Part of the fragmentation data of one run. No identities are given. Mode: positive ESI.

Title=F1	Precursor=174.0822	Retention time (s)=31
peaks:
174.0807 : 100; 147.1134 : 11;
152.0459 : 11; 128.9872 : 10;
90.9038 : 8; 111.0083 : 8;
127.0704 : 8; 125.0701 : 8;
156.0660 : 8; 144.0819 : 7;
144.9568 : 7; 149.9392 : 7;
171.9040 : 6; 125.9648 : 5

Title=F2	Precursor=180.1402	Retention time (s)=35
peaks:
180.1380 : 100; 121.0646 : 22;
139.9595 : 15; 133.0679 : 9;
143.9750 : 9; 176.9985 : 6;
107.0731 : 6

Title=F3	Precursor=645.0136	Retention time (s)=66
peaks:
645.0148 : 100; 439.9328 : 34;
530.9190 : 33; 269.9794 : 28;
593.2111 : 24; 498.1504 : 22;
506.9560 : 22; 219.0243 : 20;
553.0081 : 20; 560.9484 : 20;
590.7881 : 20; 478.1359 : 19;
643.1783 : 19; 517.9996 : 18

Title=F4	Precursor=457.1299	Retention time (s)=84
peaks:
457.1326 : 100; 408.1255 : 15;
286.8556 : 14; 80.9441 : 13;
344.9575 : 12; 378.2016 : 12;
291.8005 : 12; 399.1365 : 10;
374.3257 : 10; 385.3561 : 10;
112.0728 : 9; 363.0702 : 9;
346.7842 : 9; 368.9784 : 9

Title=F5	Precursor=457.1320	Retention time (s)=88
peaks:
457.1288 : 100; 275.0215 : 11;
455.1094 : 8; 331.2103 : 7;
380.9081 : 6; 344.1503 : 6;
376.9829 : 5; 269.8941 : 5;
455.1826 : 5; 404.9664 : 4

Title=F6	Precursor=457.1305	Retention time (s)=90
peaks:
457.1296 : 100; 314.8987 : 10;
345.0617 : 8; 111.0455 : 8;
257.0026 : 7; 179.9781 : 6;
189.0164 : 6; 368.7957 : 6;
216.0282 : 6; 413.1055 : 6;
413.8454 : 6; 455.1299 : 6;
360.9556 : 5; 436.5167 : 5

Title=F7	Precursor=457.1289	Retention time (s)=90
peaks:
457.1333 : 100; 455.1125 : 11;
295.0804 : 9; 426.8981 : 6;
215.8642 : 6; 311.9295 : 5;
165.0698 : 5; 353.0437 : 5;
219.1120 : 5; 390.9561 : 5;
324.9269 : 5; 432.8112 : 4;
416.8704 : 4; 388.8738 : 4

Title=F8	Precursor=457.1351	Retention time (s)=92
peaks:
457.1284 : 100; 455.1426 : 22;
295.0836 : 10; 229.0914 : 9;
303.8475 : 9; 411.2410 : 9;
297.0256 : 9; 383.2645 : 8;
423.2361 : 8; 191.0743 : 7;
294.8853 : 7; 439.8475 : 7;
379.6661 : 7; 410.9139 : 7

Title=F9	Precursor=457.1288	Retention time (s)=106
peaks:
457.1309 : 100; 455.1115 : 15;
172.9952 : 11; 267.1721 : 8;
338.1922 : 8; 234.0155 : 7;
414.3319 : 7; 133.1019 : 6;
194.1166 : 6; 318.0075 : 5;
419.1996 : 5; 147.0773 : 5;
198.8910 : 5; 241.0387 : 5

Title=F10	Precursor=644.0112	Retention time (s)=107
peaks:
644.0115 : 100; 594.6046 : 11;
286.9927 : 10; 287.9542 : 10;
350.4138 : 8; 641.0182 : 8;
263.0882 : 8; 525.2938 : 8;
251.1481 : 7; 598.1835 : 7;
483.0515 : 7; 641.1234 : 7;
280.0912 : 6; 599.2460 : 6

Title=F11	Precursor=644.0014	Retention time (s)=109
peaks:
644.0083 : 100; 575.3689 : 14;
622.0170 : 11; 434.8216 : 9;
445.8424 : 8; 347.9965 : 8;
211.0296 : 7; 247.9948 : 7;
316.9373 : 7; 531.2134 : 7;
372.9841 : 7; 555.1632 : 7;
564.9054 : 7; 641.0341 : 7

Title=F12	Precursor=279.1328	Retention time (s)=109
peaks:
279.1365 : 100; 261.1195 : 75;
161.0709 : 47; 262.1258 : 21;
277.1249 : 17; 205.0988 : 11;
246.0548 : 11; 95.0849 : 11;
264.0689 : 11; 213.0044 : 10;
154.0282 : 10; 175.0800 : 10;
263.1290 : 10; 149.0616 : 9

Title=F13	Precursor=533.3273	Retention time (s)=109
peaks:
267.1697 : 100; 268.1715 : 28;
269.1764 : 11; 225.1266 : 6;
190.0862 : 5; 233.0552 : 4;
454.0340 : 4; 267.0988 : 4;
403.4844 : 4; 508.1963 : 4;
133.0671 : 3; 116.1031 : 3;
469.9256 : 3; 248.1119 : 3

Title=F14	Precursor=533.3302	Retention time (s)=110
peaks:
267.1711 : 100; 190.0856 : 18;
268.1711 : 11; 203.0149 : 7;
269.1770 : 7; 360.0612 : 5;
411.1337 : 5; 431.0566 : 5;
208.0983 : 5; 227.0087 : 5;
162.0982 : 5; 487.0787 : 5;
98.0994 : 5; 162.0602 : 5

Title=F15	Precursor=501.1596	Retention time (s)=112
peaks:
501.1588 : 100; 352.9456 : 15;
374.8680 : 10; 231.0234 : 9;
283.0649 : 9; 321.0992 : 9;
412.0918 : 9; 466.1614 : 9;
330.0486 : 8; 264.9265 : 8;
271.1286 : 7; 281.8856 : 7;
420.1387 : 7; 484.9886 : 7

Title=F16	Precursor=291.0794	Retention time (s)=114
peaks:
291.0823 : 100; 289.0901 : 88;
115.0071 : 13; 289.1736 : 12;
265.0999 : 11; 231.0854 : 10;
271.2485 : 10; 221.0661 : 9;
239.0277 : 8; 249.0475 : 8;
138.8450 : 7; 230.0551 : 7;
250.9841 : 7; 222.0170 : 7

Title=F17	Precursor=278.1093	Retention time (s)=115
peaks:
276.1145 : 100; 239.9249 : 16;
275.1092 : 13; 194.9810 : 9;
242.8929 : 8; 233.0683 : 8;
237.8952 : 8; 149.0081 : 7;
198.0523 : 6; 214.9154 : 5

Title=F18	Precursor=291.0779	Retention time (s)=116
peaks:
291.0784 : 100; 289.0888 : 82;
289.1727 : 23; 265.0979 : 18;
195.0533 : 14; 270.0698 : 14;
111.0831 : 12; 241.0171 : 12;
248.0699 : 12; 119.0257 : 11;
159.0401 : 11; 194.0512 : 10;
204.0139 : 9; 238.9315 : 8

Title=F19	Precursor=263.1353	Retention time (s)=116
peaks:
261.1312 : 100; 263.1358 : 30;
204.0038 : 2; 193.0671 : 2;
147.0907 : 2; 216.1437 : 2;
246.0895 : 2; 186.0687 : 2;
128.0609 : 1; 119.0472 : 1;
247.1462 : 1; 182.0326 : 1;
116.9872 : 1; 216.9657 : 1

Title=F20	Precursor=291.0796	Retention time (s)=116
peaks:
289.0888 : 100; 232.0899 : 10;
247.0809 : 7; 274.0545 : 5;
250.0576 : 5; 262.1007 : 5;
234.9544 : 5; 155.0688 : 5;
273.0914 : 5; 125.0640 : 4;
240.0830 : 4; 86.0973 : 4;
262.0516 : 4; 133.0839 : 4

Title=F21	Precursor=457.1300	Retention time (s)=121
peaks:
457.1338 : 100; 195.0765 : 27;
116.0707 : 15; 455.1255 : 10;
296.1545 : 9; 223.1899 : 9;
318.9453 : 8; 437.2021 : 8;
223.0706 : 8; 245.1384 : 8;
374.1076 : 8; 276.1303 : 8;
122.0624 : 7; 121.0353 : 7

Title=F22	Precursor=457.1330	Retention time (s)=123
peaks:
457.1306 : 100; 455.1227 : 9;
331.1714 : 3; 410.2151 : 3;
437.2073 : 3; 318.0830 : 3;
199.0669 : 3; 188.9376 : 2;
276.1254 : 2; 363.0782 : 2;
441.1073 : 2; 214.0853 : 2;
399.1306 : 2; 246.1537 : 2

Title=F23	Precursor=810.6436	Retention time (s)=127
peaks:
188.0937 : 100; 168.0677 : 31;
170.0821 : 19; 421.1503 : 17;
128.0716 : 16; 609.2393 : 14;
608.2293 : 13; 204.0845 : 13;
138.0514 : 13; 218.0576 : 11;
542.5618 : 11; 671.1566 : 11;
644.0087 : 11; 663.8143 : 11

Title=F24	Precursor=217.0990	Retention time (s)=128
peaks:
217.1028 : 100; 144.0840 : 65;
198.1612 : 12; 171.1099 : 12;
163.0089 : 10; 135.0460 : 10;
212.9921 : 8; 200.0879 : 8;
198.1252 : 7; 144.0627 : 7;
170.1159 : 7; 185.0008 : 6;
177.9534 : 6

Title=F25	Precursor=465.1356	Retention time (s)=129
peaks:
465.1349 : 100; 156.0739 : 13;
386.1731 : 12; 300.1043 : 11;
334.1321 : 11; 135.0792 : 11;
137.0568 : 10; 252.9148 : 10;
371.1649 : 10; 200.1822 : 9;
286.1482 : 9; 356.0527 : 9;
263.0663 : 9; 145.0472 : 9

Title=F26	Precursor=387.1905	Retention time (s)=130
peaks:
387.1898 : 100; 297.1546 : 52;
291.0756 : 15; 201.0687 : 14;
237.1161 : 12; 279.1407 : 10;
385.1517 : 10; 172.9789 : 10;
275.1604 : 10; 297.0356 : 10;
101.0570 : 9; 155.1190 : 9;
159.0762 : 9; 175.0820 : 9

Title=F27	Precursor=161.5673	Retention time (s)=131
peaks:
139.0513 : 100; 126.0451 : 65;
148.0566 : 45; 135.0474 : 13;
137.0152 : 12; 100.9904 : 10;
140.0523 : 7; 91.0248 : 7;
139.1851 : 7; 100.0259 : 6;
127.0473 : 6; 145.0120 : 5;
143.0030 : 5

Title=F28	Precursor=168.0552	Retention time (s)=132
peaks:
168.0554 : 100; 139.0502 : 17;
126.0441 : 12; 150.9677 : 10;
135.0462 : 6; 127.0440 : 4;
146.0379 : 4; 148.0533 : 4;
84.9586 : 4; 133.0367 : 3;
100.9907 : 3; 125.9844 : 3;
133.1111 : 3; 144.0002 : 3

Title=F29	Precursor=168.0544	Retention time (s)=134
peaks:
168.0545 : 100; 135.0502 : 17;
148.0602 : 16; 84.9594 : 14;
143.9973 : 9; 150.0541 : 9;
126.9720 : 8; 122.0706 : 5;
139.0532 : 4; 151.0859 : 4;
139.1031 : 4; 125.0580 : 4;
140.9317 : 4

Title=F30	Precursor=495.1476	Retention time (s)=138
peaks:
495.1482 : 100; 180.0987 : 25;
375.1982 : 9; 337.2136 : 8;
237.0726 : 3; 77.9365 : 3;
493.2220 : 3; 397.4734 : 3;
492.1362 : 3; 137.9802 : 3;
474.0046 : 3; 199.1116 : 2;
412.0717 : 2; 142.9391 : 2

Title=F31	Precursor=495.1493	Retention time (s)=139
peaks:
495.1473 : 100; 180.0984 : 18;
375.1964 : 11; 395.1862 : 3;
358.0589 : 3; 281.1650 : 3;
295.1173 : 2; 181.1021 : 2;
219.0883 : 2; 337.0399 : 2;
351.1196 : 2; 493.1704 : 2;
264.0965 : 2; 393.1719 : 2

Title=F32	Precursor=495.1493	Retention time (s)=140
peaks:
495.1496 : 100; 375.1994 : 22;
493.2343 : 11; 331.9656 : 4;
239.0859 : 4; 237.0858 : 4;
287.0242 : 4; 127.0391 : 3;
376.2033 : 3; 112.8793 : 3;
438.1750 : 3; 120.0858 : 3;
319.9953 : 3; 300.9737 : 3

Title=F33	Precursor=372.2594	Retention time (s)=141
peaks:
327.1999 : 100; 372.2584 : 75;
328.2095 : 22; 89.0609 : 18;
351.1604 : 14; 133.0861 : 14;
349.0053 : 12; 177.1124 : 11;
327.9585 : 11; 222.1418 : 10;
307.8831 : 10; 310.1616 : 10;
287.7744 : 9; 210.1393 : 9

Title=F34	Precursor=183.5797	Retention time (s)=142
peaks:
161.0654 : 100; 148.0565 : 36;
126.0441 : 22; 139.0549 : 22;
181.0398 : 14; 145.0183 : 12;
163.0275 : 8; 159.9699 : 8;
160.0600 : 7; 135.0489 : 7;
100.9892 : 5; 137.0139 : 5;
141.9575 : 5; 138.0410 : 4

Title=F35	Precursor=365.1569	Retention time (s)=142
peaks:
363.1624 : 100; 365.1590 : 17;
305.1578 : 8; 306.1573 : 2

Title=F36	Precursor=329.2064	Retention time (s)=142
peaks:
133.0855 : 100; 327.2010 : 97;
89.0599 : 90; 177.1126 : 41;
134.0893 : 10; 239.1493 : 8;
221.1387 : 7; 283.1755 : 7;
90.0634 : 7; 329.2062 : 5;
195.1229 : 4; 178.1154 : 4;
107.0693 : 3; 87.0445 : 3

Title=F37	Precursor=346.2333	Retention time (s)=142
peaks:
327.2008 : 100; 133.0859 : 39;
89.0596 : 39; 328.2038 : 29;
177.1120 : 17; 344.2269 : 6;
329.2047 : 5; 134.0889 : 5;
221.1395 : 5; 239.1482 : 4;
283.1758 : 4; 178.1146 : 2;
90.0624 : 2; 87.0446 : 2

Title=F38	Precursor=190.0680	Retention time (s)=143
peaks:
190.0675 : 100; 161.0653 : 42;
139.0548 : 10; 145.0161 : 8;
155.0496 : 7; 152.0600 : 6;
104.0333 : 5; 147.0359 : 3;
126.0415 : 3; 148.0562 : 3;
166.0826 : 3; 146.0373 : 3;
159.0015 : 3; 168.0538 : 3

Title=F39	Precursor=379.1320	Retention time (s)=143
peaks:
377.1421 : 100; 379.1307 : 71;
319.1387 : 17; 277.0923 : 4;
320.1361 : 4; 261.1311 : 3;
227.2115 : 3; 233.0731 : 3;
207.0454 : 3; 321.1252 : 2;
199.0663 : 2; 251.0843 : 2;
278.1338 : 2; 313.2253 : 2

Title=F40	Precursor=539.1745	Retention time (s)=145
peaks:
539.1739 : 100; 419.2315 : 7;
439.2329 : 6; 420.2296 : 5;
537.2779 : 5; 427.1819 : 4;
435.1262 : 3; 169.9321 : 3;
389.7791 : 3; 173.0340 : 3;
385.0924 : 3; 524.1896 : 3;
79.0224 : 2; 265.0445 : 2

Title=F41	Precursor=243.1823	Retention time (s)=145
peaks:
243.1817 : 100; 102.0913 : 66;
123.1170 : 29; 132.0965 : 9;
193.0443 : 7; 227.0866 : 7;
86.0976 : 6; 124.1188 : 6;
168.1052 : 6; 199.9735 : 6;
81.0717 : 6; 144.0510 : 6;
149.0895 : 6; 154.9472 : 6

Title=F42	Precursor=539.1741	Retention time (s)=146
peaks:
539.1749 : 100; 419.2292 : 11;
537.1797 : 3; 437.2285 : 3;
239.0898 : 3; 439.2533 : 3;
478.0012 : 2; 305.1188 : 2;
498.1891 : 2; 416.2262 : 2;
420.2253 : 2; 312.3125 : 2;
223.0661 : 2; 241.0301 : 2

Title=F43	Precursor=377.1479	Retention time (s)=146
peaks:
319.1464 : 100; 227.1969 : 61;
98.9734 : 53; 200.1391 : 51;
161.0711 : 49; 347.1584 : 49;
155.1168 : 48; 321.1651 : 43;
319.0855 : 42; 248.1091 : 40;
86.0976 : 38; 355.6614 : 38;
327.0730 : 36; 375.1720 : 36

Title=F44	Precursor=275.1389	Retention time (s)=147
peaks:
275.1419 : 100; 178.0877 : 11;
273.0603 : 9; 132.0807 : 8;
246.0366 : 7; 225.1395 : 7;
115.0060 : 6; 228.0177 : 6;
247.1236 : 6; 256.1606 : 5;
129.1034 : 5; 147.1091 : 5;
233.0801 : 5; 128.0712 : 4

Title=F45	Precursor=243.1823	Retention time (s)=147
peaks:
243.1817 : 100; 123.1164 : 45;
102.0912 : 39; 103.0956 : 7;
84.9605 : 5; 219.0531 : 5;
184.1712 : 5; 82.0752 : 5;
79.0519 : 5; 201.1383 : 4;
218.0255 : 4; 238.8691 : 4;
160.9974 : 3; 151.0685 : 3

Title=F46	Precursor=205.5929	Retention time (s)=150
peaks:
183.0779 : 100; 161.0657 : 64;
181.0385 : 27; 163.0279 : 24;
139.0491 : 16; 148.0561 : 13;
135.0484 : 10; 152.0606 : 10;
145.0175 : 8; 126.0467 : 8;
189.0410 : 7; 184.0828 : 5;
100.9906 : 5; 163.0665 : 4

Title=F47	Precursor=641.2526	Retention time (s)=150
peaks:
371.2275 : 100; 372.2318 : 20;
133.0855 : 19; 271.0323 : 17;
89.0599 : 15; 156.0116 : 12;
177.1135 : 10; 221.1359 : 4;
373.2354 : 3; 272.0378 : 3;
283.1745 : 2; 327.2011 : 2;
273.0289 : 2; 239.1480 : 1

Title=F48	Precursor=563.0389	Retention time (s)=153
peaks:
481.2596 : 100; 293.0125 : 82;
295.0053 : 11; 294.0130 : 11;
482.2738 : 8; 424.1300 : 7;
508.9382 : 6; 407.9680 : 5;
329.1599 : 5; 324.1933 : 5;
561.3043 : 5; 500.0395 : 5;
205.0105 : 5; 399.1588 : 5

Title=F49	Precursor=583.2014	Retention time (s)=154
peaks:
583.1980 : 100; 463.2549 : 12;
482.2706 : 10; 287.9432 : 9;
421.1526 : 9; 562.1497 : 9;
323.1243 : 8; 464.2417 : 8;
581.3021 : 8; 368.1404 : 8;
557.3184 : 7; 363.0193 : 7;
103.1218 : 7; 206.1032 : 7

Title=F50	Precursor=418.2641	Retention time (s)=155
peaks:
103.0378 : 100; 399.1804 : 86;
418.2689 : 38; 323.1685 : 33;
131.0671 : 33; 353.1759 : 33;
235.1132 : 25; 283.1814 : 25;
165.0795 : 25; 191.0904 : 24;
353.1256 : 22; 128.0596 : 22;
263.1547 : 22; 401.2019 : 22

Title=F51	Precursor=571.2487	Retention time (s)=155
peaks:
571.2473 : 100; 481.2695 : 48;
482.2709 : 19; 385.0883 : 16;
569.3016 : 16; 495.2387 : 16;
472.6952 : 16; 287.9788 : 13;
456.9358 : 13; 199.0707 : 12;
250.0758 : 11; 336.8875 : 11;
188.0643 : 10; 396.0185 : 10

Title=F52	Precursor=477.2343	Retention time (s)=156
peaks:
237.0345 : 100; 251.1057 : 95;
460.2360 : 95; 468.7132 : 84;
192.0518 : 82; 442.4034 : 79;
215.0788 : 74; 225.1202 : 71;
322.0702 : 71; 397.1951 : 71;
460.1956 : 71; 470.6565 : 71;
417.0711 : 68; 127.0856 : 66

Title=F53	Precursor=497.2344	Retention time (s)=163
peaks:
497.2368 : 100; 166.0843 : 1;
233.0929 : 1; 422.7998 : 1;
252.0563 : 1; 464.6516 : 1;
495.1808 : 1; 495.2296 : 1;
184.0062 : 1; 158.1225 : 1;
417.9290 : 1; 494.5378 : 1;
120.0492 : 1; 305.0946 : 1

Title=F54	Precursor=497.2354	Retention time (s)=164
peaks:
497.2365 : 100; 495.2412 : 3;
249.1171 : 2; 277.1170 : 1;
437.4927 : 1; 233.0521 : 1;
306.1852 : 1; 299.0191 : 1;
304.0649 : 1; 370.8729 : 1;
339.3194 : 1; 241.0097 : 1;
275.0827 : 1; 181.0929 : 1

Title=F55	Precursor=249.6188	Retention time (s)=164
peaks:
227.1055 : 100; 205.0908 : 48;
161.0662 : 38; 207.0547 : 33;
233.0693 : 29; 183.0799 : 24;
163.0300 : 19; 189.0414 : 16;
174.0730 : 14; 139.0493 : 13;
225.0640 : 11; 152.0611 : 9;
196.0883 : 9; 145.0176 : 6

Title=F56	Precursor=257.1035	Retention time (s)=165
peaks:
257.1039 : 100; 182.0592 : 45;
160.0454 : 43; 235.0898 : 30;
160.9880 : 26; 147.0357 : 24;
204.0719 : 23; 139.0529 : 21;
249.0444 : 21; 227.1042 : 20;
207.0507 : 19; 251.0783 : 19;
204.0055 : 17; 134.9721 : 17

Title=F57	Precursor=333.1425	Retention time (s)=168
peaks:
333.1411 : 100; 219.0259 : 40;
316.1179 : 29; 98.0986 : 8;
199.0223 : 6; 81.0711 : 6;
233.0692 : 5; 317.1164 : 5;
233.0986 : 4; 331.1654 : 4;
136.0176 : 4; 173.1344 : 3;
266.9953 : 3; 125.0366 : 3

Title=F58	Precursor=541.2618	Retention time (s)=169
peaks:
541.2617 : 100; 539.2778 : 2;
386.8992 : 1; 163.0773 : 1;
481.2543 : 1; 490.3958 : 1;
233.0756 : 1; 345.0763 : 1;
383.1125 : 1; 410.8397 : 1;
226.1160 : 1; 391.1707 : 1;
271.1392 : 1

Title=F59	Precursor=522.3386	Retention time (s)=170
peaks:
503.3067 : 100; 520.3334 : 90;
89.0599 : 48; 133.0858 : 47;
177.1119 : 23; 504.3097 : 23;
221.1387 : 7; 522.3384 : 5;
505.3134 : 5; 271.1300 : 4;
265.1649 : 4; 87.0440 : 3;
134.0897 : 3; 459.2793 : 3

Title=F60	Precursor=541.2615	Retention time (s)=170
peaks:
541.2629 : 100; 539.2679 : 72;
481.2631 : 11; 539.1963 : 2;
444.6648 : 2; 482.2659 : 1;
539.1735 : 1; 271.1273 : 1;
483.2595 : 1; 538.1695 : 1

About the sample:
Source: Homo sapiens
Mass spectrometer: maXis
Study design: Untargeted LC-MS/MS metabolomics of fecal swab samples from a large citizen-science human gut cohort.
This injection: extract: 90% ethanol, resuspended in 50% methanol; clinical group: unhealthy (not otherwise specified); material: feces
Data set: AmericanGut3K dataset
